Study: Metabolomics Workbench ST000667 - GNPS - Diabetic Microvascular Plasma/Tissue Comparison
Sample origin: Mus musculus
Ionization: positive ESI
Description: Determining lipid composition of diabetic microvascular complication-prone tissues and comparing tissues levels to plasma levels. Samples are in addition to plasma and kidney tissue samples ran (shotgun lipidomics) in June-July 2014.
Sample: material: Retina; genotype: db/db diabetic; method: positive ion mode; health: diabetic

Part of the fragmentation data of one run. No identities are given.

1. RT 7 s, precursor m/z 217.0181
98.970, 10000; 111.039, 459; 115.958, 547; 116.980, 628; 155.062, 2124; 157.009, 3092; 158.004, 1095; 173.071, 812; 175.015, 672; 175.974, 867

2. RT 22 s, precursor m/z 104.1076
58.064, 6336; 59.071, 625; 60.080, 10000

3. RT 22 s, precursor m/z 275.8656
112.895, 3015; 201.933, 10000; 275.865, 2546

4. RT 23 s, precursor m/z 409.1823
112.896, 2441; 114.893, 3459; 136.940, 1170; 210.870, 521; 212.870, 1925; 234.916, 620; 268.829, 344; 308.848, 967; 310.847, 6733; 409.182, 10000

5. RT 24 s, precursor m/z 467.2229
112.896, 1403; 114.893, 1160; 136.939, 505; 138.940, 355; 270.827, 849; 292.874, 1168; 294.869, 801; 302.942, 397; 310.852, 377; 467.225, 10000

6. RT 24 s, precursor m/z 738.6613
112.894, 2225; 292.876, 1971; 294.873, 4136; 542.719, 10000; 558.693, 3711; 564.749, 2488; 588.613, 3557; 640.660, 4241; 640.692, 2120; 738.666, 7114

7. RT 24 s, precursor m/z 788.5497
338.686, 5241; 360.739, 5409; 420.697, 7306; 510.601, 5364; 534.643, 6585; 534.662, 5490; 562.496, 4503; 592.586, 6935; 690.577, 5616; 788.550, 10000

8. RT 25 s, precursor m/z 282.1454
178.095, 807; 180.977, 1627; 197.144, 849; 200.069, 5499; 209.137, 1749; 212.130, 10000; 245.953, 3555; 259.075, 974; 265.188, 738

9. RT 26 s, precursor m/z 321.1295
112.894, 891; 136.942, 265; 138.939, 1769; 140.934, 1118; 220.941, 573; 222.943, 646; 222.987, 1252; 238.918, 382; 276.914, 514; 321.133, 10000

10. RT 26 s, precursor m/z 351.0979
112.896, 5957; 168.948, 1267; 238.925, 803; 253.117, 1240; 268.836, 2937; 269.000, 959; 269.123, 853; 291.069, 1108; 334.210, 2612; 351.097, 10000

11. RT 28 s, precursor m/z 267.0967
69.040, 153; 121.066, 505; 154.047, 1614; 164.930, 393; 168.944, 1511; 176.877, 610; 194.117, 511; 204.902, 526; 207.134, 528; 267.098, 10000

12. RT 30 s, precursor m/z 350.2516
57.071, 243; 59.064, 3430; 136.938, 376; 138.948, 253; 266.151, 175; 268.153, 526; 308.191, 565; 332.195, 391; 333.202, 2334; 350.256, 10000

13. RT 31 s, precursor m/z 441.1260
112.898, 1824; 277.083, 10000; 380.959, 2513; 396.879, 855

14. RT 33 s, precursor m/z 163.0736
51.026, 669; 53.039, 592; 77.040, 6089; 105.033, 10000

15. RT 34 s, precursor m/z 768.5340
376.259, 10000; 393.286, 7280; 751.513, 1498; 768.538, 1744

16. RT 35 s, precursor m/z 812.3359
398.240, 898; 425.134, 9180; 426.140, 10000

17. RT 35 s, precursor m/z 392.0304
309.902, 464; 359.225, 750; 374.241, 10000; 375.246, 2473; 376.262, 3958

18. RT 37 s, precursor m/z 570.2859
116.968, 1331; 195.036, 9780; 570.287, 10000

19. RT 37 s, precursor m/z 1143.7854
376.260, 5620; 393.287, 10000; 751.512, 2742; 768.538, 7500; 1143.789, 1814

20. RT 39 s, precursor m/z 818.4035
119.085, 925; 281.139, 795; 376.260, 568; 387.181, 2140; 404.206, 862; 415.209, 10000; 432.237, 5576; 818.407, 1362

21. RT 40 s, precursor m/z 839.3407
425.135, 2183; 453.166, 10000; 839.342, 1166

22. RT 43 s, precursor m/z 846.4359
119.086, 1075; 281.138, 533; 415.212, 10000; 432.238, 5039; 846.441, 2111

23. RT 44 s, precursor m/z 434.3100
59.063, 1624; 119.086, 742; 120.089, 470; 135.082, 274; 136.083, 169; 283.144, 145; 374.243, 712; 376.261, 206; 417.219, 2251; 434.313, 10000

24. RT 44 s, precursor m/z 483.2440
69.046, 3665; 119.087, 3193; 135.080, 768; 232.979, 1101; 281.145, 403; 283.169, 843; 378.952, 624; 415.192, 817; 415.213, 2817; 483.248, 10000

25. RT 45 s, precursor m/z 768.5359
376.259, 10000; 393.286, 5513; 453.165, 417; 454.170, 429; 751.509, 847; 768.535, 2209

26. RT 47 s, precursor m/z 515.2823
59.063, 10000; 100.111, 7063; 119.087, 5069; 355.121, 2101; 392.884, 2210; 452.978, 4745; 455.155, 2379; 455.244, 3568; 506.350, 2091; 506.373, 2509

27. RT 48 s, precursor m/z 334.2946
88.076, 163; 132.101, 207; 242.246, 1609; 246.248, 121; 278.195, 253; 286.274, 1082; 292.198, 237; 316.280, 206; 317.213, 247; 334.294, 10000

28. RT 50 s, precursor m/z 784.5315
376.259, 10000; 392.254, 3667; 393.286, 6626; 767.502, 1074; 784.530, 1497

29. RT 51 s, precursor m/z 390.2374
116.967, 445; 195.036, 843; 196.038, 778; 232.102, 469; 288.179, 682; 306.182, 1273; 316.170, 522; 357.198, 555; 372.226, 4395; 390.237, 10000

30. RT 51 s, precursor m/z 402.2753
59.063, 3406; 59.069, 781; 133.066, 10000; 171.119, 3325; 189.128, 1398; 221.162, 2017; 251.124, 9669; 318.215, 7558; 384.259, 3322; 385.303, 2662

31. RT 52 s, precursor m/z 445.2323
59.062, 2642; 195.035, 1064; 386.143, 272; 445.233, 10000

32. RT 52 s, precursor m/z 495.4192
59.062, 4517; 116.962, 2825; 216.944, 3847; 374.941, 1264; 374.959, 5057; 397.259, 5206; 402.329, 1309; 478.326, 10000

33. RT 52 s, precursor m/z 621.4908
230.247, 10000; 361.275, 605; 392.247, 840; 621.489, 5728

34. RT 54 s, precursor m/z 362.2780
105.033, 1562; 106.037, 889; 107.038, 655; 163.075, 5752; 164.078, 4875; 165.080, 4041; 292.203, 1918; 345.159, 2280; 345.258, 748; 362.279, 10000

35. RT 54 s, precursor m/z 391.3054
59.063, 1493; 149.024, 4744; 167.034, 834; 195.034, 990; 289.173, 1254; 330.969, 722; 348.964, 715; 373.231, 2932; 374.242, 7793; 391.305, 10000

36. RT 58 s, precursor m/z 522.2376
260.992, 503; 337.022, 1298; 393.086, 4067; 449.147, 10000; 505.217, 1340; 522.240, 1197

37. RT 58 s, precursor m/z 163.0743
51.027, 994; 77.040, 5898; 105.034, 10000; 163.076, 6958

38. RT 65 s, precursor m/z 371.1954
59.063, 10000; 116.967, 424; 195.037, 682; 268.265, 3057; 275.275, 671; 293.007, 825; 371.198, 3779

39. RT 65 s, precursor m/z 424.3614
59.067, 1632; 133.084, 1225; 230.250, 8633; 239.145, 9619; 364.202, 2026; 389.284, 1571; 407.221, 1608; 407.336, 1608; 407.346, 2642; 424.355, 10000

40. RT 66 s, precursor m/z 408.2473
57.074, 457; 135.118, 294; 195.115, 529; 223.106, 975; 306.183, 2544; 324.193, 1495; 372.220, 244; 372.246, 488; 390.237, 2169; 408.245, 10000

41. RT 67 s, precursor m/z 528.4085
119.087, 611; 215.045, 410; 387.250, 419; 393.145, 1667; 433.163, 582; 511.222, 10000; 511.373, 826; 511.391, 611; 528.406, 5049

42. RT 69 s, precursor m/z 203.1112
83.000, 6699; 101.008, 10000; 119.022, 2004; 119.092, 401; 143.020, 2197; 143.038, 3076; 143.054, 4961; 157.101, 1843; 161.062, 3264; 161.089, 467

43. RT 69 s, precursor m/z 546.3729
133.089, 1035; 184.072, 1750; 185.075, 1296; 186.076, 1224; 247.202, 1322; 279.160, 1874; 291.230, 957; 474.785, 3054; 537.857, 1821; 546.375, 10000

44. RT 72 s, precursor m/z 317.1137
98.976, 460; 196.916, 1576; 196.930, 779; 196.958, 1753; 214.953, 271; 256.967, 4692; 274.968, 1063; 274.980, 1074; 300.256, 320; 317.112, 10000

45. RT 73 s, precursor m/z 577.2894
59.063, 1259; 456.936, 657; 517.013, 322; 560.374, 336; 577.286, 10000

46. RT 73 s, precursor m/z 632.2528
119.086, 468; 377.057, 749; 455.100, 1875; 495.131, 2375; 573.177, 10000; 615.221, 3916

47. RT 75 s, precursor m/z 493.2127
83.052, 765; 307.111, 840; 363.171, 914; 364.170, 457; 373.012, 695; 375.126, 2023; 375.142, 1161; 415.161, 2686; 476.321, 523; 493.213, 10000

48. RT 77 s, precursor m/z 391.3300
123.120, 797; 149.022, 3389; 167.033, 464; 195.039, 1030; 290.252, 423; 318.244, 4600; 330.970, 904; 374.235, 641; 374.312, 214; 391.334, 10000

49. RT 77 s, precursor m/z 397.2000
135.078, 3599; 149.025, 2004; 150.030, 2212; 216.951, 6562; 256.966, 10000; 274.973, 5718; 337.208, 4221; 338.971, 5439; 380.201, 5122; 380.303, 1921

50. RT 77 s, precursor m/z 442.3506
85.027, 116; 85.034, 231; 175.108, 332; 425.323, 776; 442.352, 10000

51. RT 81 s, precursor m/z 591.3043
59.063, 957; 133.086, 222; 195.035, 210; 291.230, 217; 292.232, 158; 448.253, 163; 448.987, 245; 530.376, 266; 574.398, 1278; 591.304, 10000

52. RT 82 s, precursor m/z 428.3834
57.077, 1372; 59.062, 10000; 411.183, 1228; 411.299, 2455; 411.318, 7366; 428.388, 1879

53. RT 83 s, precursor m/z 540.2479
287.067, 420; 379.165, 442; 405.143, 1953; 405.164, 613; 445.178, 1742; 479.181, 1198; 523.227, 10000

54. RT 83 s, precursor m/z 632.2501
119.085, 451; 377.053, 992; 455.101, 2407; 495.134, 2321; 573.178, 10000; 615.220, 2267; 632.248, 2681

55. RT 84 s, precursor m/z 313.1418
59.067, 1160; 91.056, 7021; 92.935, 623; 98.978, 429; 118.085, 937; 119.092, 1530; 149.022, 10000; 205.089, 3396; 313.146, 954

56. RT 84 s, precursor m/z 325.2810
165.162, 3568; 176.106, 10000; 180.168, 5589; 184.954, 3774; 208.171, 8510; 223.142, 4147; 226.185, 5219; 246.956, 2182; 307.250, 7301; 308.266, 7919

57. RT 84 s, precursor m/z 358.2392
179.105, 632; 193.120, 502; 221.113, 633; 253.142, 834; 256.965, 1602; 274.981, 869; 281.210, 1870; 309.204, 4194; 341.092, 10000; 341.248, 601

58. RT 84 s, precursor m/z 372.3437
59.063, 3291; 221.127, 3047; 319.299, 3206; 337.294, 2352; 337.317, 2352; 354.321, 3616; 354.337, 7163; 354.356, 2170; 355.109, 10000; 372.342, 6851

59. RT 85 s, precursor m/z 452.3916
59.064, 2151; 85.031, 861; 127.127, 1052; 133.083, 538; 239.149, 10000; 435.290, 1947; 435.361, 6814

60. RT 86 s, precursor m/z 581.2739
59.062, 1149; 89.065, 255; 354.897, 340; 372.872, 174; 398.902, 270; 416.995, 368; 434.993, 784; 461.173, 1000; 476.879, 197; 581.276, 10000
